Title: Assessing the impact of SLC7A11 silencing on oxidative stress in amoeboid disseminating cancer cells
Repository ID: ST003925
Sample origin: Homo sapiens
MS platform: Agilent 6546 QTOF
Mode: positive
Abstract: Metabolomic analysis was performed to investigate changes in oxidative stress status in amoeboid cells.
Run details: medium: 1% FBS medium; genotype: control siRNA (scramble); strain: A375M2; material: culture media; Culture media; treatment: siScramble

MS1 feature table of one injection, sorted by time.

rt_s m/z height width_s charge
439 253.578 1.0e4 4 -
439 227.134 7.7e3 5 -
439 273.142 7.5e3 5 -
439 693.225 7.4e3 7 -
440 496.967 1.1e4 5 -
440 110.974 1.0e4 22 -
440 132.064 9.6e3 9 -
440 358.194 8.2e3 5 -
440 285.035 6.7e3 6 -
440 196.916 6.4e3 10 -
441 157.096 3.9e4 6 -
441 155.080 3.1e4 7 -
441 139.085 2.3e4 5 -
441 634.983 2.0e4 6 -
441 239.032 2.0e4 22 -
441 245.147 1.9e4 7 -
441 505.160 1.3e4 10 -
441 153.065 1.2e4 21 -
441 443.043 1.1e4 7 -
441 378.174 1.1e4 7 -
441 414.995 1.1e4 6 -
441 214.926 1.0e4 9 -
441 185.091 9.4e3 6 -
441 434.209 9.3e3 7 -
441 703.124 9.2e3 5 -
441 566.841 8.5e3 19 -
441 137.069 6.7e3 5 -
441 150.053 6.7e3 8 -
441 311.119 6.6e3 7 -
441 401.006 6.3e3 7 -
442 118.016 3.5e4 5 -
442 217.116 2.2e4 7 -
442 159.064 2.0e4 8 -
442 229.153 1.3e4 6 -
442 149.047 1.2e4 5 -
442 159.041 7.6e3 5 -
442 102.016 6.6e3 5 -
443 165.028 4.3e4 8 1
443 291.098 2.7e4 17 -
443 203.079 2.1e4 14 -
443 109.004 1.7e4 6 -
443 684.197 1.4e4 8 1
443 279.098 1.2e4 13 -
443 157.075 1.2e4 5 -
443 465.965 1.2e4 6 -
443 301.081 9.0e3 14 -
443 297.099 8.5e3 9 -
443 136.038 8.2e3 5 -
443 279.071 7.0e3 12 -
444 152.055 2.4e4 7 -
444 182.056 1.4e4 8 -
444 525.128 1.1e4 5 -
444 320.094 8.6e3 8 -
445 503.207 3.6e4 12 1
445 185.044 3.0e4 9 -
445 285.080 2.9e4 14 1
445 184.050 2.6e4 17 -
445 616.254 1.6e4 7 1
445 151.060 1.5e4 9 -
445 240.082 9.1e3 7 -
445 174.020 7.6e3 10 -
446 127.060 4.3e4 17 -
446 531.085 3.1e4 7 1
446 160.041 2.0e4 19 -
446 122.026 2.0e4 9 -
446 707.047 1.9e4 7 1
446 194.102 1.7e4 6 -
446 184.005 1.5e4 9 -
446 557.118 1.5e4 5 1
446 211.142 1.4e4 6 -
446 445.005 1.2e4 10 1
446 156.010 1.2e4 9 -
446 140.999 1.1e4 13 -
446 129.995 1.0e4 7 -
446 515.112 1.0e4 7 -
446 130.031 9.4e3 9 -
446 157.081 7.8e3 5 -
446 204.066 6.9e3 10 -
446 132.010 6.8e3 17 -
447 273.106 4.8e4 6 1
447 285.020 4.4e4 10 1
447 232.076 4.1e4 6 1
447 291.036 2.7e4 11 -
447 487.015 2.5e4 6 -
447 214.032 1.8e4 9 -
447 103.020 1.5e4 18 -
447 636.945 1.5e4 10 -
447 229.062 1.3e4 10 -
447 493.138 1.2e4 8 -
447 311.053 1.1e4 6 -
447 172.041 1.0e4 7 -
447 317.070 9.0e3 6 -
447 138.984 8.9e3 8 -
447 271.051 8.6e3 15 -
447 446.995 8.4e3 10 -
447 182.011 7.8e3 10 -
447 222.069 7.2e3 7 -
447 156.046 7.0e3 10 -
447 245.084 7.0e3 5 -
447 729.024 7.0e3 7 -
448 137.045 3.7e4 7 -
448 392.118 3.5e4 9 1
448 197.988 3.2e4 10 -
448 305.083 2.3e4 8 1
448 482.963 1.5e4 11 -
448 367.122 1.4e4 9 -
448 398.200 9.9e3 7 -
448 498.929 9.8e3 9 -
448 174.057 9.7e3 11 -
448 666.236 9.2e3 8 1
448 154.046 8.0e3 9 -
448 147.077 7.8e3 7 -
448 658.238 6.9e3 6 -
448 658.924 6.3e3 18 -
449 675.291 2.5e4 5 1
449 409.124 1.9e4 14 1
449 391.114 1.9e4 15 -
449 262.114 1.7e4 5 -
449 102.925 1.6e4 17 -
449 116.070 1.3e4 10 -
449 389.104 1.1e4 6 -
449 301.156 1.1e4 10 -
449 152.069 1.1e4 11 -
449 218.938 1.0e4 19 -
449 215.137 9.2e3 11 -
449 337.146 8.7e3 11 -
449 557.246 7.3e3 5 -
449 431.106 7.2e3 13 -
449 156.101 7.0e3 9 -
449 373.104 6.4e3 7 -
449 196.916 6.3e3 6 -
449 338.108 6.3e3 5 -
450 169.096 2.7e4 7 -
450 426.149 2.5e4 6 1
450 239.112 2.5e4 12 1
450 404.167 2.5e4 7 1
450 390.879 2.4e4 32 -
450 253.115 2.3e4 9 -
450 116.940 1.6e4 16 -
450 681.253 1.2e4 4 -
450 198.939 1.2e4 18 -
450 180.929 1.0e4 16 -
450 298.868 1.0e4 16 -
450 246.933 9.7e3 20 -
450 261.094 8.2e3 9 -
450 313.137 7.7e3 6 -
451 118.920 4.7e4 7 -
451 177.101 4.4e4 9 1
451 277.077 4.3e4 8 1
451 158.959 3.5e4 18 -
451 122.095 3.3e4 7 -
451 167.091 2.6e4 6 -
451 183.111 2.6e4 6 -
451 826.215 2.5e4 6 1
451 402.621 2.4e4 6 2
451 176.970 2.3e4 7 -
451 236.898 1.7e4 17 -
451 421.594 1.2e4 4 -
451 428.826 1.1e4 17 -
451 550.145 8.8e3 5 -
451 842.180 8.0e3 4 -
451 1018.143 7.8e3 4 -
451 105.069 7.4e3 7 -
451 237.083 6.7e3 6 -
451 803.232 6.5e3 6 -
451 218.888 6.3e3 15 -
451 675.192 6.3e3 4 -
451 134.058 6.2e3 28 -
452 115.053 2.0e4 7 -
452 198.072 1.6e4 5 -
452 117.056 1.6e4 6 -
452 360.124 1.5e4 7 -
452 142.064 1.4e4 6 -
452 343.091 1.4e4 8 -
452 266.071 8.8e3 6 -
452 308.582 8.3e3 7 -
452 569.159 7.4e3 7 -
452 204.085 6.3e3 6 -
453 132.080 3.8e4 5 -
453 144.046 3.0e4 5 -
453 279.089 2.7e4 4 -
453 143.072 2.5e4 5 -
453 486.239 2.4e4 11 -
453 113.028 2.3e4 4 -
453 235.072 1.9e4 6 -
453 218.079 1.5e4 5 -
453 964.133 9.9e3 3 -
453 358.195 8.0e3 5 -
453 103.053 7.0e3 4 -
453 321.109 6.2e3 8 -
454 112.075 1.5e4 11 -
454 920.170 1.4e4 12 1
454 129.073 1.1e4 7 -
454 243.132 7.2e3 6 -
454 136.061 6.6e3 7 -
455 158.034 4.1e4 28 -
455 260.088 2.9e4 9 -
455 373.608 2.6e4 12 2
455 289.087 2.1e4 10 -
455 1509.389 1.8e4 10 1
